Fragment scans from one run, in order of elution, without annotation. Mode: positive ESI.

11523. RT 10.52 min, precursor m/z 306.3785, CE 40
300.961(999), 202.213(224), 98.060(206)

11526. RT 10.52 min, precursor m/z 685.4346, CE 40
685.438(999), 300.962(77), 148.021(13), 499.446(13)
97.101(11), 51.992(11)

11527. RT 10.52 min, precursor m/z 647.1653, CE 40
647.167(999), 300.944(90), 301.212(60), 184.074(49)
69.071(45), 491.067(44), 71.909(43), 97.980(43)
67.055(41), 81.071(40), 431.306(38), 116.888(37)
55.010(36), 85.953(34), 70.905(32)

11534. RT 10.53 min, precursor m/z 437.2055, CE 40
437.202(999), 301.212(85), 124.938(70), 405.277(33)
90.977(33), 307.281(20), 369.200(15), 180.964(11)
300.950(9), 302.215(8)

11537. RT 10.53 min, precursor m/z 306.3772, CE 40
300.950(999), 300.991(254), 63.080(149), 115.061(143)
57.970(134)

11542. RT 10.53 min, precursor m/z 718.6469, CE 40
306.277(999), 435.360(609), 217.043(209), 307.280(125)
184.074(107), 300.963(94), 436.364(66), 306.235(48)
252.120(40), 391.078(36), 97.025(30), 306.311(28)

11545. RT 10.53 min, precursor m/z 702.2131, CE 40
90.977(999), 285.007(960), 73.048(944), 355.069(903)
299.062(891), 226.953(797), 429.089(746), 300.971(730)
91.058(704), 362.927(638), 158.965(578), 225.043(503)
359.029(496), 184.074(472), 371.099(411), 281.051(331)
167.056(304), 268.979(274), 430.918(265), 227.021(258)
223.065(232), 81.998(218), 115.847(203), 344.849(200)

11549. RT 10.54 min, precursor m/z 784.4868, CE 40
184.073(999), 86.097(195), 125.000(165), 124.938(39)
185.077(38), 60.081(38)

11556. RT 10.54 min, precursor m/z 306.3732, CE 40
300.949(999), 98.060(880), 300.982(841), 97.900(680)
226.836(626)

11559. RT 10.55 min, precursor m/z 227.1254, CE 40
90.977(999), 158.964(181), 227.122(44), 213.804(24)

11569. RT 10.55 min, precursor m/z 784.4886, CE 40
184.073(999), 86.097(215), 125.000(179), 124.938(53)
60.082(37), 185.077(36), 98.985(23)

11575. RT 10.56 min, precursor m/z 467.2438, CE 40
435.359(999), 467.244(906), 453.370(54), 214.034(51)
57.070(46), 71.085(35), 51.917(29)

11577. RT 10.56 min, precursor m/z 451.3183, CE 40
451.318(999), 300.980(23), 191.068(10), 90.977(9)
300.939(8), 437.397(6)

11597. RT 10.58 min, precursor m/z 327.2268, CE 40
327.227(999), 214.685(26), 300.964(9), 313.204(6)

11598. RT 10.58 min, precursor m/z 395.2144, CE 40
327.227(999), 328.230(114), 90.977(93), 215.214(37)

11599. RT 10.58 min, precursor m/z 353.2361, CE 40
339.220(999), 321.210(690), 56.965(171), 340.222(112)
322.213(72), 71.952(39), 110.976(38), 128.986(21)

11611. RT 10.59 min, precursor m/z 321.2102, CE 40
321.210(999), 56.967(325), 56.963(83), 110.972(59)
71.955(47), 300.973(43), 128.982(42), 71.950(31)
110.982(24), 97.964(22), 72.963(17), 142.998(17)
261.114(16), 72.958(15), 128.994(14), 84.957(14)
84.964(14), 171.031(14), 153.020(12), 137.025(11)
119.015(10), 70.983(10), 184.886(10), 241.109(10)
161.010(10), 204.065(10), 185.046(9), 104.999(9)
189.042(9), 167.036(8), 70.979(8), 146.994(8)
319.194(7), 275.131(7), 124.998(7)

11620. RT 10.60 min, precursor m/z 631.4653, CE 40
327.227(999), 300.971(54), 328.230(48)

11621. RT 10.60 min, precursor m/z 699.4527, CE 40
327.227(999), 631.464(185), 328.231(61), 395.215(52)
90.977(45), 632.463(26), 300.975(26)

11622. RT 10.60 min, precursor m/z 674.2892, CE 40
674.293(999), 300.977(359), 300.935(92), 184.074(76)
327.228(71), 444.761(49), 654.789(48), 368.826(48)
162.886(47), 619.489(45), 62.955(41)

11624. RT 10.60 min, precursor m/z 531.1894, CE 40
327.227(999), 463.202(464), 90.977(355), 395.214(326)
300.966(133), 158.964(61), 226.952(55), 58.066(52)
328.231(51), 464.209(35), 140.143(35), 67.055(34)
59.044(34), 93.070(32), 81.070(28), 59.041(28)
69.071(22)

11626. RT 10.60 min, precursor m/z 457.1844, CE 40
90.977(999), 457.179(491), 327.227(447), 389.197(196)
337.274(84), 120.966(61), 81.071(58), 214.093(57)
214.055(46), 95.086(44), 67.055(35), 300.960(32)
69.071(29), 359.254(25), 83.086(23), 328.231(21)

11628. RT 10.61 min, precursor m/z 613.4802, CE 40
613.480(999), 213.469(81), 68.162(26), 300.963(23)
68.166(18), 62.445(12), 213.445(10), 67.055(7)

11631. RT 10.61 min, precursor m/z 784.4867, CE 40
184.073(999), 86.097(207), 125.000(178), 124.938(105)
142.948(40), 185.077(40), 60.082(35), 71.074(20)

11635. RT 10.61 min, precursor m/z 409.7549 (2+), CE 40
317.179(999), 319.194(709), 86.097(529), 337.205(523)
502.329(523), 500.313(472), 163.016(229), 318.182(186)
125.000(184), 81.070(165), 335.188(148), 501.316(130)
503.332(108), 95.086(107), 320.197(99), 338.208(97)
71.074(94), 216.474(80), 109.101(79), 67.055(76)
184.073(76), 83.086(68), 351.221(61), 69.070(61)
93.070(57), 151.075(54), 180.958(51), 107.085(51)
137.132(50), 98.984(46), 97.065(46), 79.054(46)
121.101(46), 198.968(44), 216.500(44), 443.255(42)

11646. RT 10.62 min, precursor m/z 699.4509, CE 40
327.227(999), 631.464(200), 395.213(60), 328.231(50)
90.977(37), 632.470(29), 300.973(28), 307.283(22)

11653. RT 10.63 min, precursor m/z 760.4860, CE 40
184.073(999), 437.204(605), 760.480(350), 124.938(234)
86.097(200), 125.000(162), 142.948(55), 438.208(38)
60.081(37), 185.077(29)

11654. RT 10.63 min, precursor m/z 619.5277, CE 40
619.536(999), 310.310(17), 300.978(14), 95.086(10)
300.942(10), 67.055(9), 69.070(9), 57.071(9)
79.054(7), 97.101(7), 315.231(7), 224.759(6)
55.055(6), 353.861(6), 84.108(6), 117.074(6)

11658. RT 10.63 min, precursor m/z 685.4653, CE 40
327.227(999), 300.978(155), 381.295(38), 328.230(31)
133.086(24), 251.758(24), 208.835(23)

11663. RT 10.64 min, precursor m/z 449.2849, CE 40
381.297(999), 90.977(589), 382.302(104), 300.959(82)
189.053(33), 403.278(30), 97.026(22)

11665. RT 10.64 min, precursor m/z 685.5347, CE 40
327.227(999), 328.230(100), 300.961(63), 381.296(39)
390.921(22)

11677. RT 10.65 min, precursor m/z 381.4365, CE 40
214.848(999), 300.961(339), 214.866(313), 214.819(168)

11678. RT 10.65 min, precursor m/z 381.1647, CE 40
300.954(999)

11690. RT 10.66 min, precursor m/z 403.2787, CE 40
329.243(999), 403.277(530), 137.021(483), 104.994(81)
330.246(73), 357.207(25), 62.984(24), 361.280(21)

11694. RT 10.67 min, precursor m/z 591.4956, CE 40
591.496(999), 313.274(17), 339.218(15), 57.071(15)
504.346(14), 86.097(12), 335.256(12), 300.981(11)
95.086(11), 81.070(10), 321.210(9), 71.086(9)
67.055(8), 310.312(7), 300.940(7), 319.196(7)
83.086(6), 93.070(6), 85.102(5), 282.279(5)

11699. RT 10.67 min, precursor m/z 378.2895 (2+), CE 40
378.289(999), 341.236(275), 112.028(201), 131.002(182)
57.071(143), 245.159(135), 323.226(134), 149.012(131)
223.049(102), 71.086(94), 56.966(54), 85.102(49)
342.240(48), 95.086(47), 359.246(41), 415.272(36)
81.070(29), 245.660(25), 67.055(24), 109.101(22)
350.290(22), 324.229(21), 103.023(20), 83.086(19)
368.301(17), 112.991(17), 341.303(15), 97.102(15)
84.016(15), 69.071(15), 55.055(14), 355.251(13)
167.023(12), 90.016(12), 396.297(11), 98.976(11)

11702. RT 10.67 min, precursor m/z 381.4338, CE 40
300.982(999), 300.941(831)

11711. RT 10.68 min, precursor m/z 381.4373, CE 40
214.615(999), 300.974(391)

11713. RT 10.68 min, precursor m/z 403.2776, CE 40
329.243(999), 403.278(530), 137.019(478), 104.993(85)
330.247(64), 62.984(27), 300.967(26)

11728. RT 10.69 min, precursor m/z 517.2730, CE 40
381.297(999), 90.977(915), 158.964(375), 415.229(247)
104.108(129), 88.998(86), 300.972(70), 215.896(69)
459.246(59), 184.074(53), 382.299(45), 215.876(44)
215.917(44), 262.254(38), 81.070(24), 312.898(23)
226.951(23), 86.097(23), 95.086(21), 416.234(21)

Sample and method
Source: Triticum aestivum
Mass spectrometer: Thermo Q Exactive HF-X Orbitrap
Sample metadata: extract: 80% methanol; method: positive polarity, C18; strain: Zhengmai 7698; material: grain; chromatography: Reversed phase; Thermo Hypersil GOLD C18 (100 x 2.1mm, 1.9um); sample source: wheat grains
Project: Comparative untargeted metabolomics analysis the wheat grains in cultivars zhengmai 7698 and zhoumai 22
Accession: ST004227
